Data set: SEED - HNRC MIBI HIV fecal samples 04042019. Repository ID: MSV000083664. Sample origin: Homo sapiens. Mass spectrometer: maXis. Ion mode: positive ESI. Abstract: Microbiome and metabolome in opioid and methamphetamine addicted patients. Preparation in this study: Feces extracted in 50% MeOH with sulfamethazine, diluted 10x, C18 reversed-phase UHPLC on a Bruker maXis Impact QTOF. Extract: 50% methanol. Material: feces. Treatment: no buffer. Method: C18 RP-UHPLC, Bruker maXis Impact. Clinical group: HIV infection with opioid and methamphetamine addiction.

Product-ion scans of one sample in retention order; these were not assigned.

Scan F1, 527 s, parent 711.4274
```text
133.085   58
144.075   24
166.088   38
177.115   24
233.193   42
242.849   29
277.212   43
311.177   30
681.914   25
708.957   26
709.163   29
711.430   999
```

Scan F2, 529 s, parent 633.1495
```text
73.046   39
149.042   31
207.027   32
223.064   116
224.063   47
225.058   73
266.999   40
268.998   37
281.053   46
283.049   62
285.013   31
287.008   67
299.063   68
301.058   57
343.019   41
355.070   107
356.071   100
357.066   147
358.068   78
373.101   45
431.087   30
633.148   999
```

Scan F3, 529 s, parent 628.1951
```text
73.047   100
149.043   123
223.063   492
224.064   98
225.043   272
266.999   159
281.051   279
285.009   445
286.009   75
299.061   249
300.069   66
341.017   149
342.020   76
355.069   999
356.073   293
357.069   183
359.028   193
371.101   125
372.105   85
429.090   75
625.392   471
626.395   255
```

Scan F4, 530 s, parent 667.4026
```text
121.063   27
133.084   18
165.090   25
233.190   20
277.218   18
282.276   15
284.814   16
300.803   18
363.178   25
407.203   32
664.429   30
665.454   15
667.404   999
```

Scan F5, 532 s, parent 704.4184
```text
86.097   52
133.085   53
184.073   999
185.074   59
446.713   50
645.897   40
704.420   957
```

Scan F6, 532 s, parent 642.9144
```text
121.065   441
128.953   452
233.187   999
252.274   430
277.215   659
333.194   514
407.201   430
640.396   530
640.452   631
```

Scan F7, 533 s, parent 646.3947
```text
184.887   444
284.817   297
646.394   999
```

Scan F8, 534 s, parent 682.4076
```text
133.084   45
207.090   44
682.406   999
```

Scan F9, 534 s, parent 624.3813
```text
331.953   15
393.969   25
413.977   14
415.972   13
455.989   20
475.994   20
477.990   44
540.005   109
541.008   13
558.017   32
622.029   999
624.380   15
```

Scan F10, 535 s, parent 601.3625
```text
121.065   12
147.079   12
184.890   15
233.189   37
277.214   18
451.235   15
598.448   23
599.461   26
601.363   999
```

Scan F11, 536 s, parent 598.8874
```text
184.887   510
233.112   443
277.220   746
284.816   638
311.185   402
318.216   587
333.193   402
451.236   515
595.432   973
596.432   999
```

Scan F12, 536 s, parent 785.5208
```text
210.117   21
617.474   27
785.518   999
```

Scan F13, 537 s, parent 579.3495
```text
149.093   10
165.090   10
184.890   12
203.181   10
233.192   22
234.193   10
242.844   10
277.216   14
289.170   12
558.448   13
559.470   10
579.351   999
```

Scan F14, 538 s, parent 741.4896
```text
133.083   34
144.076   35
166.087   37
232.125   34
599.426   38
600.439   40
741.491   999
```

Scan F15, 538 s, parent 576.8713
```text
81.071   648
91.054   474
97.102   365
107.085   356
109.100   379
119.085   465
125.095   484
135.118   561
149.130   575
165.092   351
184.888   675
245.228   420
277.218   771
319.257   392
389.335   392
461.360   630
539.433   602
557.456   999
558.457   566
```

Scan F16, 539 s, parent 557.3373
```text
149.134   17
177.163   17
184.884   31
233.189   28
266.995   15
557.338   999
```

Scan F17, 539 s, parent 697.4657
```text
89.059   52
133.085   50
184.886   44
282.279   42
697.465   999
```

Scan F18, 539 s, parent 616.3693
```text
121.065   98
125.990   103
184.889   129
284.816   97
331.961   160
337.237   277
338.241   114
339.250   256
351.961   154
393.971   352
413.964   108
415.968   149
455.992   152
475.990   182
477.987   248
540.005   733
558.023   367
616.366   999
```

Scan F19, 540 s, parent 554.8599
```text
149.130   626
184.889   999
278.215   567
```

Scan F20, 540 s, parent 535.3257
```text
184.888   34
242.848   25
256.265   32
282.279   108
309.278   26
495.296   32
507.298   23
535.323   999
```

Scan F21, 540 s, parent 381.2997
```text
184.889   215
184.982   62
211.102   52
381.300   999
```

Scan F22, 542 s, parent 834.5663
```text
659.506   32
665.023   24
831.516   81
832.509   51
834.570   999
```

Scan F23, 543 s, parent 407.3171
```text
184.074   89
197.082   80
198.087   25
225.113   32
253.142   18
294.137   17
405.213   17
405.262   206
407.318   999
```

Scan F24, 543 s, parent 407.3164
```text
183.065   35
184.072   30
184.888   53
197.084   60
211.096   46
267.160   37
405.260   286
407.318   999
```

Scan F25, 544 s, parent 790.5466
```text
133.083   7
142.935   6
177.111   7
254.208   6
255.215   6
790.545   999
```

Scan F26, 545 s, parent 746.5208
```text
89.059   13
133.087   10
144.074   9
188.103   12
346.791   12
743.505   9
745.007   9
746.520   999
```

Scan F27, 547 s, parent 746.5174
```text
117.089   25
743.544   13
746.519   999
```

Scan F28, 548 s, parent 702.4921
```text
80.950   6
82.944   7
86.097   8
102.067   8
177.110   6
184.072   70
184.889   9
254.221   7
337.259   7
449.298   10
699.450   6
702.494   999
```

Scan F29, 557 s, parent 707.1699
```text
184.072   80
185.076   25
223.063   28
224.063   23
225.055   22
267.004   27
282.055   21
283.046   16
284.816   24
286.009   16
297.078   18
299.060   17
341.016   20
355.071   73
356.069   51
357.067   67
358.065   20
359.030   16
359.073   16
361.024   23
431.082   25
707.169   999
```

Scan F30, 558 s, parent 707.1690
```text
133.084   20
184.073   96
184.886   20
223.062   29
281.055   38
282.054   20
286.008   23
341.024   20
342.017   20
343.009   24
355.074   53
356.067   34
357.066   106
358.068   31
361.027   37
372.100   20
373.097   21
430.083   38
431.087   55
705.490   63
707.169   999
```
